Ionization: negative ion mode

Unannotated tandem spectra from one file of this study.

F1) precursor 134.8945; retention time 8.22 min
99.9256 [1.7],
134.8947 [100.0]

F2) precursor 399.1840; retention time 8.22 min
99.9257 [4.8],
115.9206 [28.7],
116.9285 [1.8],
399.1846 [100.0]

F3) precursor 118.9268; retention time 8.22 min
101.9241 [12.3],
118.9257 [100.0]

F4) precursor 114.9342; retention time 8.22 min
97.9314 [17.3],
99.9259 [7.7],
114.9342 [100.0]

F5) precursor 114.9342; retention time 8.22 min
97.9314 [17.4],
99.9259 [7.0],
114.9342 [100.0]

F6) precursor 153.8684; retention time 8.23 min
121.8967 [7.8],
153.8684 [100.0]

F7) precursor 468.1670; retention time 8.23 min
99.9260 [18.0],
115.9209 [12.4],
116.9288 [30.3],
371.1899 [2.2],
383.1902 [100.0],
468.1676 [45.2]

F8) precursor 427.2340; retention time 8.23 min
132.9001 [5.1],
134.8947 [100.0],
135.8946 [12.2],
136.8916 [32.4],
137.8916 [3.8],
427.2340 [3.4]

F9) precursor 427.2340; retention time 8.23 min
115.9209 [6.3],
173.9449 [4.5],
174.9528 [5.8],
342.9800 [11.0],
427.2354 [100.0]

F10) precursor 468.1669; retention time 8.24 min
99.9259 [18.3],
115.9208 [11.4],
116.9287 [29.0],
371.1894 [2.1],
383.1899 [100.0],
468.1673 [45.6]

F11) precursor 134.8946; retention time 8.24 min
99.9258 [1.7],
134.8949 [100.0]

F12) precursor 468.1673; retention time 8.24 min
99.9259 [18.0],
115.9208 [11.8],
116.9287 [29.7],
371.1901 [2.3],
383.1904 [100.0],
468.1678 [47.2]

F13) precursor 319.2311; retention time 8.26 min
319.2312 [100.0]

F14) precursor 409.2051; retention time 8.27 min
407.2106 [6.0],
409.2052 [100.0]

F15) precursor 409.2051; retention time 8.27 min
99.9259 [15.7],
115.9209 [9.9],
116.9288 [22.6],
304.9830 [2.5],
409.2057 [100.0]

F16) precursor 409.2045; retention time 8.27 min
99.9257 [15.0],
115.9207 [9.5],
116.9285 [22.0],
304.9826 [4.6],
324.9893 [2.7],
409.2050 [100.0]

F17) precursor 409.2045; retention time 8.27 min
99.9258 [15.1],
115.9207 [9.8],
116.9285 [22.7],
304.9827 [4.5],
409.2048 [100.0]

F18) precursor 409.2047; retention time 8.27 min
99.9258 [14.9],
115.9207 [9.1],
116.9286 [21.7],
304.9830 [3.4],
409.2054 [100.0]

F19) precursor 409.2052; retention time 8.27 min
99.9257 [16.5],
115.9205 [9.9],
116.9284 [24.3],
304.9829 [2.8],
409.2055 [100.0]

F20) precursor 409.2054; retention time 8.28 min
99.9258 [19.1],
115.9207 [11.5],
116.9286 [28.0],
304.9831 [2.0],
409.2059 [100.0]

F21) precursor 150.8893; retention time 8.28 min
150.8893 [100.0]

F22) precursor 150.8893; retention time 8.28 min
118.8996 [100.0],
150.8892 [36.1]

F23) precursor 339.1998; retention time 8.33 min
338.9900 [1.9],
339.2002 [100.0]

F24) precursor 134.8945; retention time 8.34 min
99.9256 [1.7],
134.8947 [100.0]

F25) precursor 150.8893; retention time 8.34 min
150.8893 [100.0]

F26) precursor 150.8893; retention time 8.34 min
115.9207 [3.1],
118.8997 [100.0],
150.8896 [36.4]

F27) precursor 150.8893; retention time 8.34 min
115.9207 [2.8],
118.8997 [100.0],
150.8896 [35.5]

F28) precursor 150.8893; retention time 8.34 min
118.8997 [100.0],
150.8895 [35.6]

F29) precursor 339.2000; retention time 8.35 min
338.9897 [1.8],
339.2005 [100.0]

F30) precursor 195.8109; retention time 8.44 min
160.8422 [92.6],
195.8112 [100.0]
